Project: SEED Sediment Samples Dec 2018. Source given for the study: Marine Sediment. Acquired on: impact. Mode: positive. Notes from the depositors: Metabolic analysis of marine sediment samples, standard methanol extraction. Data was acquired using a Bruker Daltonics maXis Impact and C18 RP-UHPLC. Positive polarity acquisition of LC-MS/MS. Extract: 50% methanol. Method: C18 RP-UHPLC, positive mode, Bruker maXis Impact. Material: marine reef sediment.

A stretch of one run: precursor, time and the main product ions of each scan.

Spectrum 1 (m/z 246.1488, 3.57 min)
mz=183.0442 int=0.072
mz=192.1116 int=0.109
mz=196.1030 int=0.078
mz=215.1363 int=0.077
mz=219.1350 int=0.194
mz=224.1400 int=0.222
mz=228.1369 int=0.840
mz=229.1353 int=0.124
mz=237.1439 int=1.000
mz=246.1493 int=0.564

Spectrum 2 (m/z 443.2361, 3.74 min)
mz=393.2221 int=0.058
mz=440.2286 int=0.074
mz=440.7333 int=0.108
mz=443.2363 int=1.000

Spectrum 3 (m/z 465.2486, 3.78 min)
mz=133.0859 int=0.059
mz=317.1552 int=0.028
mz=349.1910 int=0.024
mz=393.2075 int=0.049
mz=440.2403 int=0.039
mz=462.2388 int=0.169
mz=462.7426 int=0.046
mz=463.2403 int=0.041
mz=463.3208 int=0.138
mz=465.2497 int=1.000

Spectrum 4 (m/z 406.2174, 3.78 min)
mz=133.0862 int=0.037
mz=144.0746 int=0.024
mz=233.0704 int=0.028
mz=403.2125 int=0.050
mz=403.7090 int=0.062
mz=404.2122 int=0.026
mz=406.2169 int=1.000

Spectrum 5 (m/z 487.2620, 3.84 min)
mz=133.0862 int=0.043
mz=187.0941 int=0.059
mz=393.2121 int=0.055
mz=449.2341 int=0.052
mz=481.2596 int=0.042
mz=484.2494 int=0.056
mz=484.7544 int=0.045
mz=485.2553 int=0.036
mz=487.2606 int=1.000

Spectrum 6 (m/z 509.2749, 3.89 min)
mz=279.0457 int=0.034
mz=393.2087 int=0.035
mz=481.2598 int=0.043
mz=506.2633 int=0.079
mz=506.7672 int=0.063
mz=509.2751 int=1.000

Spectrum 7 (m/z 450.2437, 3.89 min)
mz=89.0604 int=0.083
mz=133.0863 int=0.073
mz=144.0742 int=0.075
mz=177.1131 int=0.081
mz=221.1352 int=0.039
mz=447.2303 int=0.107
mz=447.7304 int=0.068
mz=448.2359 int=0.054
mz=450.2417 int=1.000

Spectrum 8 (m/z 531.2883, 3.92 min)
mz=89.0596 int=0.039
mz=187.0989 int=0.019
mz=306.9775 int=0.017
mz=393.2126 int=0.029
mz=449.2289 int=0.016
mz=493.2591 int=0.019
mz=528.2798 int=0.101
mz=528.7807 int=0.026
mz=529.2753 int=0.020
mz=531.2869 int=1.000

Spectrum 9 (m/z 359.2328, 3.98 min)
mz=166.1595 int=0.090
mz=237.1443 int=0.145
mz=278.1854 int=0.084
mz=332.2160 int=0.263
mz=332.7192 int=0.098
mz=333.2230 int=0.087
mz=341.2229 int=0.550
mz=350.2250 int=0.479
mz=350.7278 int=0.261
mz=359.2328 int=1.000

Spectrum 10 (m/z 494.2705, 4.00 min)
mz=494.2692 int=1.000

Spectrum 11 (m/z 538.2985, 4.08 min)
mz=282.9536 int=0.048
mz=535.2914 int=0.037
mz=538.2972 int=1.000

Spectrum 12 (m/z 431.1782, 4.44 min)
mz=124.9369 int=0.137
mz=185.1143 int=0.041
mz=287.0627 int=0.123
mz=288.0660 int=0.012
mz=425.1630 int=0.006
mz=431.1783 int=1.000

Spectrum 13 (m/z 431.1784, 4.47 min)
mz=124.9370 int=0.141
mz=185.1141 int=0.042
mz=287.0630 int=0.127
mz=288.0667 int=0.014
mz=431.1780 int=1.000

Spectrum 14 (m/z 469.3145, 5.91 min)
mz=129.0517 int=0.023
mz=171.0608 int=0.051
mz=173.0766 int=0.040
mz=215.0855 int=0.022
mz=259.1148 int=0.386
mz=260.1176 int=0.057
mz=467.3002 int=0.084
mz=469.3145 int=1.000

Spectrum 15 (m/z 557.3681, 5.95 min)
mz=80.9514 int=0.034
mz=215.0868 int=0.119
mz=259.1183 int=0.162
mz=347.1661 int=0.117
mz=442.2241 int=0.033
mz=555.3502 int=0.363
mz=557.3654 int=1.000

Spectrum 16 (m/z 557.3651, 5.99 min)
mz=215.0883 int=0.072
mz=259.1152 int=0.078
mz=303.1413 int=0.039
mz=555.3462 int=0.412
mz=557.3623 int=1.000

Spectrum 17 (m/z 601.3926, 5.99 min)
mz=259.1187 int=0.052
mz=303.1365 int=0.052
mz=391.1902 int=0.060
mz=599.3777 int=0.757
mz=601.3892 int=1.000

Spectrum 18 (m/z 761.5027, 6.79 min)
mz=140.0664 int=0.020
mz=647.3987 int=0.013
mz=758.4822 int=0.012
mz=761.5023 int=1.000

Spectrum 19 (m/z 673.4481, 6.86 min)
mz=64.9746 int=0.044
mz=200.9510 int=0.074
mz=226.9463 int=0.047
mz=673.4501 int=1.000

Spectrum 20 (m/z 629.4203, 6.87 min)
mz=226.9463 int=0.045
mz=288.9223 int=0.050
mz=629.4248 int=1.000

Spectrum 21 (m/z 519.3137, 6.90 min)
mz=128.9555 int=0.055
mz=227.1993 int=0.070
mz=453.2709 int=0.046
mz=517.3815 int=0.089
mz=519.3136 int=1.000

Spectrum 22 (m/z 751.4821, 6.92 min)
mz=751.4817 int=1.000

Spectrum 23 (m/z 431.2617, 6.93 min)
mz=90.9755 int=0.219
mz=158.9650 int=0.313
mz=174.0741 int=0.162
mz=227.1994 int=0.648
mz=228.2044 int=0.129
mz=233.0668 int=0.224
mz=428.7450 int=0.188
mz=429.3186 int=0.214
mz=431.2618 int=1.000

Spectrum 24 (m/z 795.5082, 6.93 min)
mz=795.5084 int=1.000

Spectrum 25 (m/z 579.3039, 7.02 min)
mz=216.1393 int=0.024
mz=223.1297 int=0.048
mz=244.1333 int=0.181
mz=245.1377 int=0.033
mz=266.1155 int=0.095
mz=379.1602 int=0.115
mz=380.1662 int=0.032
mz=385.1788 int=0.017
mz=576.3801 int=0.080
mz=579.3049 int=1.000

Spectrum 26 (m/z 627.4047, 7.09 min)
mz=226.9502 int=0.045
mz=624.0330 int=0.393
mz=625.0377 int=0.111
mz=627.4075 int=1.000

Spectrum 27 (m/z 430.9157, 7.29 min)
mz=158.9610 int=0.029
mz=226.9525 int=0.020
mz=311.2944 int=0.311
mz=312.2960 int=0.084
mz=429.3182 int=1.000

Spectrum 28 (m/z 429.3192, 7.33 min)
mz=90.9762 int=0.074
mz=128.9513 int=0.050
mz=158.9625 int=0.108
mz=311.2942 int=0.284
mz=312.2967 int=0.058
mz=429.3193 int=1.000

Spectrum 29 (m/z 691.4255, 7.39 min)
mz=216.9230 int=0.069
mz=226.9509 int=0.108
mz=689.4473 int=0.078
mz=691.4227 int=1.000

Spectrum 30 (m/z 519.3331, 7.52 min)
mz=128.9541 int=0.045
mz=516.3169 int=0.051
mz=517.3200 int=0.033
mz=519.3338 int=1.000

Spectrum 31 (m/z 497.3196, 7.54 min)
mz=158.9624 int=0.027
mz=226.9507 int=0.032
mz=497.3191 int=1.000

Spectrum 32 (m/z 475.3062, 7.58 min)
mz=200.9469 int=0.044
mz=475.3046 int=1.000

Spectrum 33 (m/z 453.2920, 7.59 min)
mz=451.2977 int=0.020
mz=453.2920 int=1.000

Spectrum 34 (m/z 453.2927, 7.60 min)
mz=453.2294 int=0.043
mz=453.2912 int=1.000
mz=453.7921 int=0.473

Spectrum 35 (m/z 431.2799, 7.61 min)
mz=90.9749 int=0.058
mz=158.9632 int=0.073
mz=226.9534 int=0.061
mz=431.2787 int=1.000

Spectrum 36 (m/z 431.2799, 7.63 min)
mz=90.9766 int=0.741
mz=158.9644 int=0.412
mz=226.9532 int=0.176
mz=311.2956 int=0.229
mz=431.2806 int=1.000

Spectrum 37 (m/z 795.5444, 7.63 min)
mz=158.9634 int=0.005
mz=795.5439 int=1.000

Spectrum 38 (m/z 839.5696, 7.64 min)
mz=158.9630 int=0.081
mz=200.9486 int=0.046
mz=216.9229 int=0.069
mz=226.9524 int=0.131
mz=430.9151 int=0.043
mz=836.5366 int=0.051
mz=839.5663 int=1.000

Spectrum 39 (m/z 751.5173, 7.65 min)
mz=751.5176 int=1.000

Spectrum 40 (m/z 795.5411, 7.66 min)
mz=158.9600 int=0.011
mz=200.9519 int=0.013
mz=226.9525 int=0.024
mz=795.5438 int=1.000

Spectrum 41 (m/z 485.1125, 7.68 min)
mz=485.1102 int=1.000

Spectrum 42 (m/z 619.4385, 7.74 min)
mz=331.9528 int=0.019
mz=393.9712 int=0.029
mz=413.9761 int=0.021
mz=415.9715 int=0.019
mz=455.9884 int=0.036
mz=475.9935 int=0.035
mz=477.9901 int=0.065
mz=540.0059 int=0.157
mz=558.0153 int=0.047
mz=619.4393 int=1.000

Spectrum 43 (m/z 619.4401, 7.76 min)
mz=331.9527 int=0.014
mz=393.9727 int=0.030
mz=413.9766 int=0.013
mz=415.9708 int=0.014
mz=455.9896 int=0.025
mz=475.9931 int=0.023
mz=477.9905 int=0.051
mz=540.0060 int=0.109
mz=558.0183 int=0.036
mz=619.4401 int=1.000

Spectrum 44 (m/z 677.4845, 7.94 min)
mz=64.9758 int=0.026
mz=200.9519 int=0.122
mz=226.9491 int=0.026
mz=307.2642 int=0.038
mz=336.9285 int=0.049
mz=342.8677 int=0.017
mz=677.4815 int=1.000

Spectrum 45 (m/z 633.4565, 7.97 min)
mz=90.9760 int=0.032
mz=158.9644 int=0.051
mz=226.9511 int=0.153
mz=307.2608 int=0.027
mz=633.4533 int=1.000

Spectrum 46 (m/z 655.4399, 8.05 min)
mz=200.9537 int=0.196
mz=216.9239 int=0.057
mz=655.4394 int=1.000

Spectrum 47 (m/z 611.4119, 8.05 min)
mz=90.9750 int=0.053
mz=200.9522 int=0.336
mz=226.9505 int=0.033
mz=336.9266 int=0.030
mz=611.4136 int=1.000

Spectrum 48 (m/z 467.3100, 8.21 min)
mz=465.2282 int=0.054
mz=467.3088 int=1.000

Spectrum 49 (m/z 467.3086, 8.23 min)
mz=82.9440 int=0.095
mz=103.0749 int=0.084
mz=128.9525 int=0.069
mz=467.3071 int=1.000

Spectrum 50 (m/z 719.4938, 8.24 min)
mz=158.9616 int=0.037
mz=200.9494 int=0.074
mz=226.9519 int=0.051
mz=242.9417 int=0.058
mz=310.9245 int=0.046
mz=378.9144 int=0.041
mz=717.4719 int=0.048
mz=719.4926 int=1.000

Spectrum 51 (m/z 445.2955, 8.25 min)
mz=128.9539 int=0.126
mz=443.3359 int=0.134
mz=445.2934 int=1.000

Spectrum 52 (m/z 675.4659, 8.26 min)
mz=90.9763 int=0.028
mz=128.9526 int=0.029
mz=200.9524 int=0.224
mz=216.9238 int=0.064
mz=218.9209 int=0.031
mz=226.9498 int=0.054
mz=336.9286 int=0.042
mz=675.4664 int=1.000

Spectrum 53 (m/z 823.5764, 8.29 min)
mz=143.1105 int=0.008
mz=216.9273 int=0.009
mz=226.9505 int=0.031
mz=437.1906 int=0.008
mz=823.5745 int=1.000

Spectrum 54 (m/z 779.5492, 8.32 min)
mz=174.9526 int=0.005
mz=200.9533 int=0.005
mz=232.9157 int=0.006
mz=310.9252 int=0.006
mz=368.9001 int=0.005
mz=437.1847 int=0.006
mz=779.5497 int=1.000

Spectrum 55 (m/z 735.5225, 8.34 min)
mz=200.9538 int=0.006
mz=401.3055 int=0.007
mz=735.5226 int=1.000

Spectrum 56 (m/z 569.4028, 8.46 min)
mz=90.9771 int=0.092
mz=128.9518 int=0.047
mz=158.9625 int=0.167
mz=226.9529 int=0.260
mz=569.4037 int=1.000

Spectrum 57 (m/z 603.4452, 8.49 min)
mz=128.9520 int=0.070
mz=200.9537 int=0.120
mz=206.8933 int=0.045
mz=226.9552 int=0.053
mz=603.4454 int=1.000

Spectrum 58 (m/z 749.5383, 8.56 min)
mz=158.9651 int=0.024
mz=200.9522 int=0.043
mz=216.9194 int=0.039
mz=218.9235 int=0.015
mz=226.9527 int=0.061
mz=342.8708 int=0.014
mz=749.5371 int=1.000

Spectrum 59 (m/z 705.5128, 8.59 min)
mz=90.9745 int=0.036
mz=158.9636 int=0.046
mz=200.9511 int=0.029
mz=218.9189 int=0.020
mz=226.9509 int=0.156
mz=362.9306 int=0.024
mz=644.0131 int=0.020
mz=705.5123 int=1.000

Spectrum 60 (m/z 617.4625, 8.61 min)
mz=226.9511 int=0.016
mz=393.9685 int=0.032
mz=413.9751 int=0.041
mz=415.9682 int=0.033
mz=455.9888 int=0.033
mz=475.9937 int=0.031
mz=477.9926 int=0.094
mz=540.0074 int=0.211
mz=558.0197 int=0.076
mz=617.4611 int=1.000

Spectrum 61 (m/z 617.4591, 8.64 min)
mz=331.9547 int=0.101
mz=393.9710 int=0.130
mz=413.9763 int=0.093
mz=415.9691 int=0.138
mz=455.9875 int=0.163
mz=475.9930 int=0.195
mz=477.9900 int=0.176
mz=540.0062 int=0.804
mz=558.0195 int=0.247
mz=617.4608 int=1.000

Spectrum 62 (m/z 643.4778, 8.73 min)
mz=200.9530 int=0.042
mz=226.9518 int=0.048
mz=242.8493 int=0.038
mz=252.8808 int=0.026
mz=283.2661 int=0.025
mz=640.4408 int=0.023
mz=641.4351 int=0.039
mz=643.4767 int=1.000

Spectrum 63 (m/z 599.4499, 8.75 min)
mz=158.9617 int=0.024
mz=200.9533 int=0.228
mz=226.9504 int=0.027
mz=311.2942 int=0.028
mz=312.3250 int=0.032
mz=597.4332 int=0.045
mz=597.5976 int=0.034
mz=599.4504 int=1.000

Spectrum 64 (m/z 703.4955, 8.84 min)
mz=158.9657 int=0.045
mz=226.9500 int=0.190
mz=294.8634 int=0.026
mz=362.8449 int=0.017
mz=362.9233 int=0.022
mz=703.4983 int=1.000

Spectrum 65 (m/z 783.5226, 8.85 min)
mz=90.9774 int=0.076
mz=158.9613 int=0.056
mz=184.8889 int=0.047
mz=200.9520 int=0.141
mz=216.9229 int=0.054
mz=226.9511 int=0.123
mz=310.9292 int=0.132
mz=378.9168 int=0.094
mz=446.9087 int=0.073
mz=783.5242 int=1.000

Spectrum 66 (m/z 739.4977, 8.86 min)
mz=200.9533 int=0.113
mz=208.8923 int=0.026
mz=226.9514 int=0.038
mz=264.9279 int=0.028
mz=336.9276 int=0.074
mz=737.4905 int=0.045
mz=739.4971 int=1.000

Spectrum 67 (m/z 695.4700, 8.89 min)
mz=158.9639 int=0.098
mz=216.9222 int=0.091
mz=218.9200 int=0.065
mz=226.9504 int=0.177
mz=352.8882 int=0.032
mz=633.1624 int=0.034
mz=664.4414 int=0.031
mz=664.9358 int=0.034
mz=693.4517 int=0.078
mz=695.4695 int=1.000

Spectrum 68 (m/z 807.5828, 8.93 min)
mz=90.9757 int=0.036
mz=158.9648 int=0.065
mz=200.9508 int=0.074
mz=226.9554 int=0.073
mz=336.9309 int=0.038
mz=400.8187 int=0.037
mz=472.9026 int=0.024
mz=807.5833 int=1.000

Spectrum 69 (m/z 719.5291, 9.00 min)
mz=90.9760 int=0.032
mz=158.9635 int=0.029
mz=174.9489 int=0.034
mz=200.9491 int=0.080
mz=242.9423 int=0.085
mz=252.8762 int=0.027
mz=310.9244 int=0.037
mz=320.8669 int=0.037
mz=378.9104 int=0.051
mz=719.5306 int=1.000

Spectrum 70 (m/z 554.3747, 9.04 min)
mz=80.9499 int=0.203
mz=90.9749 int=0.267
mz=158.9625 int=0.928
mz=184.8900 int=0.242
mz=216.9216 int=0.712
mz=226.9515 int=0.458
mz=551.6306 int=0.987
mz=552.3265 int=0.201
mz=552.6353 int=0.242
mz=554.3821 int=1.000

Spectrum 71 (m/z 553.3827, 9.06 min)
mz=158.9635 int=0.163
mz=216.9208 int=0.078
mz=226.9523 int=0.052
mz=550.6242 int=0.379
mz=551.6317 int=0.134
mz=553.3834 int=1.000

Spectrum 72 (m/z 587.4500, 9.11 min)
mz=200.9533 int=0.063
mz=216.9221 int=0.022
mz=252.8767 int=0.048
mz=346.7885 int=0.022
mz=585.2975 int=0.020
mz=587.4493 int=1.000

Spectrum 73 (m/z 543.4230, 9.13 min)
mz=64.9770 int=0.011
mz=184.8899 int=0.020
mz=200.9515 int=0.117
mz=226.9507 int=0.010
mz=252.8758 int=0.017
mz=256.2625 int=0.010
mz=294.8666 int=0.010
mz=336.9294 int=0.012
mz=540.5337 int=0.015
mz=543.4232 int=1.000

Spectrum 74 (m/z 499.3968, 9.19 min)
mz=90.9760 int=0.074
mz=158.9638 int=0.115
mz=184.8906 int=0.044
mz=226.9515 int=0.063
mz=252.8780 int=0.013
mz=320.8669 int=0.010
mz=499.3976 int=1.000

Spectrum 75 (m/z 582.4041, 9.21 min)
mz=123.0427 int=0.037
mz=174.9530 int=0.035
mz=184.8874 int=0.133
mz=200.9473 int=0.050
mz=242.8450 int=0.055
mz=244.8459 int=0.039
mz=252.8742 int=0.070
mz=310.8336 int=0.043
mz=320.8631 int=0.029
mz=582.4023 int=1.000

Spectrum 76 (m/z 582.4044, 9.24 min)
mz=184.8877 int=0.082
mz=185.8888 int=0.030
mz=226.9500 int=0.034
mz=242.8441 int=0.049
mz=252.8760 int=0.087
mz=310.8403 int=0.041
mz=320.8625 int=0.047
mz=388.8516 int=0.037
mz=582.4037 int=1.000

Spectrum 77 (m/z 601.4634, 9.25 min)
mz=64.9763 int=0.053
mz=128.9522 int=0.042
mz=158.9636 int=0.087
mz=190.9227 int=0.057
mz=192.9216 int=0.045
mz=200.9517 int=0.401
mz=226.9506 int=0.074
mz=258.9138 int=0.054
mz=326.8978 int=0.059
mz=601.4641 int=1.000

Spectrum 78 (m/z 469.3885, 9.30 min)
mz=184.8896 int=0.051
mz=200.9518 int=0.173
mz=216.9248 int=0.067
mz=284.8154 int=0.050
mz=469.3868 int=1.000

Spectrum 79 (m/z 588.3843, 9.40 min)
mz=90.9789 int=0.022
mz=158.9622 int=0.016
mz=184.8885 int=0.041
mz=190.9240 int=0.020
mz=200.9513 int=0.051
mz=216.9209 int=0.029
mz=252.8733 int=0.072
mz=258.9127 int=0.020
mz=320.8640 int=0.019
mz=588.3839 int=1.000

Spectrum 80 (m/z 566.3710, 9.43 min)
mz=90.9766 int=0.064
mz=158.9633 int=0.207
mz=184.8889 int=0.021
mz=200.9527 int=0.016
mz=226.9503 int=0.324
mz=227.2009 int=0.016
mz=346.7896 int=0.013
mz=563.3868 int=0.014
mz=566.3716 int=1.000

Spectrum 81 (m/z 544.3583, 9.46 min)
mz=90.9754 int=0.047
mz=158.9641 int=0.025
mz=184.8867 int=0.055
mz=200.9505 int=0.108
mz=216.9211 int=0.056
mz=226.8805 int=0.037
mz=226.9517 int=0.032
mz=252.8741 int=0.058
mz=294.8668 int=0.044
mz=544.3606 int=1.000

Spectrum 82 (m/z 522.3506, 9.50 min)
mz=90.9773 int=0.152
mz=158.9662 int=0.062
mz=184.8892 int=0.248
mz=216.9201 int=0.103
mz=252.8740 int=0.208
mz=320.8609 int=0.107
mz=522.3456 int=1.000

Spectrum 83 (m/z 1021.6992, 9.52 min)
mz=158.9653 int=0.098
mz=200.9517 int=0.119
mz=216.9221 int=0.109
mz=218.9196 int=0.068
mz=226.9500 int=0.369
mz=352.9031 int=0.088
mz=362.9326 int=0.105
mz=420.8843 int=0.075
mz=514.8884 int=0.109
mz=1021.7002 int=1.000

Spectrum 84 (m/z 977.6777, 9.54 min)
mz=90.9774 int=0.008
mz=158.9643 int=0.012
mz=200.9506 int=0.020
mz=216.9225 int=0.009
mz=226.9519 int=0.056
mz=294.9369 int=0.007
mz=362.9294 int=0.007
mz=430.9160 int=0.018
mz=572.8513 int=0.008
mz=977.6760 int=1.000

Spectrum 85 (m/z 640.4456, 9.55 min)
mz=158.9657 int=0.054
mz=200.9514 int=0.170
mz=242.8431 int=0.036
mz=283.2606 int=0.071
mz=310.8331 int=0.039
mz=311.2926 int=0.052
mz=637.1424 int=0.039
mz=638.1473 int=0.041
mz=638.6077 int=0.039
mz=640.4450 int=1.000

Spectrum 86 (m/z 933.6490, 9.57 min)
mz=226.9510 int=0.013
mz=933.6496 int=1.000

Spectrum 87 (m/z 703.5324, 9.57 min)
mz=158.9647 int=0.152
mz=200.9522 int=0.106
mz=226.9504 int=0.651
mz=227.9554 int=0.039
mz=294.8652 int=0.064
mz=294.9394 int=0.057
mz=362.8524 int=0.055
mz=362.9242 int=0.089
mz=430.9148 int=0.041
mz=703.5349 int=1.000

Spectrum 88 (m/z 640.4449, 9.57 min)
mz=158.9628 int=0.069
mz=184.8881 int=0.034
mz=200.9518 int=0.152
mz=226.9540 int=0.047
mz=242.8488 int=0.035
mz=283.2645 int=0.106
mz=311.2946 int=0.069
mz=638.1489 int=0.043
mz=638.6013 int=0.035
mz=640.4474 int=1.000

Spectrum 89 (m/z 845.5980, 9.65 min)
mz=845.5971 int=1.000

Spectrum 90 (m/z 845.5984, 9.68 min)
mz=158.9629 int=0.086
mz=200.9546 int=0.084
mz=226.9512 int=0.084
mz=310.9283 int=0.053
mz=336.9277 int=0.073
mz=368.8888 int=0.046
mz=378.9170 int=0.034
mz=404.9132 int=0.042
mz=844.0700 int=0.033
mz=845.5980 int=1.000

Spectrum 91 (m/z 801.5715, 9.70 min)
mz=226.9517 int=0.006
mz=801.5714 int=1.000

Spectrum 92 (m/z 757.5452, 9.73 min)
mz=757.5448 int=1.000

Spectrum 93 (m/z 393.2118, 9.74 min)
mz=90.9749 int=0.059
mz=185.8933 int=0.038
mz=393.2086 int=1.000

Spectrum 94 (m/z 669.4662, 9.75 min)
mz=90.9787 int=0.027
mz=158.9634 int=0.105
mz=190.9252 int=0.024
mz=200.9511 int=0.260
mz=226.9514 int=0.151
mz=227.9600 int=0.021
mz=311.2973 int=0.040
mz=326.8927 int=0.022
mz=336.9294 int=0.055
mz=669.4666 int=1.000

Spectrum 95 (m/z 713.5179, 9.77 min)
mz=713.5178 int=1.000

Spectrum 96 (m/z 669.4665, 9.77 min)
mz=90.9771 int=0.084
mz=158.9626 int=0.193
mz=200.9520 int=0.301
mz=216.9191 int=0.066
mz=226.9518 int=0.378
mz=311.2935 int=0.049
mz=326.8984 int=0.040
mz=336.9306 int=0.042
mz=667.4875 int=0.031
mz=669.4640 int=1.000

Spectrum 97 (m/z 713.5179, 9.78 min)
mz=713.5180 int=1.000

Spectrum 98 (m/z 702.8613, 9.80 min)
mz=90.9787 int=0.048
mz=158.9637 int=0.184
mz=200.9530 int=0.146
mz=226.9512 int=1.000
mz=227.2009 int=0.070
mz=294.8617 int=0.051
mz=294.9400 int=0.044
mz=362.9266 int=0.152
mz=430.9136 int=0.077
mz=700.4993 int=0.041

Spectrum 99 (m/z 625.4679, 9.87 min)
mz=158.9648 int=0.019
mz=216.9231 int=0.020
mz=226.9503 int=0.035
mz=413.9779 int=0.011
mz=477.9936 int=0.022
mz=540.0061 int=0.054
mz=558.0157 int=0.016
mz=622.0298 int=0.418
mz=623.0323 int=0.113
mz=625.4661 int=1.000

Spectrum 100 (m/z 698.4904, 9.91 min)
mz=90.9751 int=0.068
mz=158.9634 int=0.363
mz=200.9509 int=0.188
mz=216.9197 int=0.084
mz=218.9161 int=0.051
mz=226.9518 int=0.963
mz=232.9095 int=0.042
mz=294.9372 int=0.053
mz=362.9272 int=0.108
mz=698.4872 int=1.000
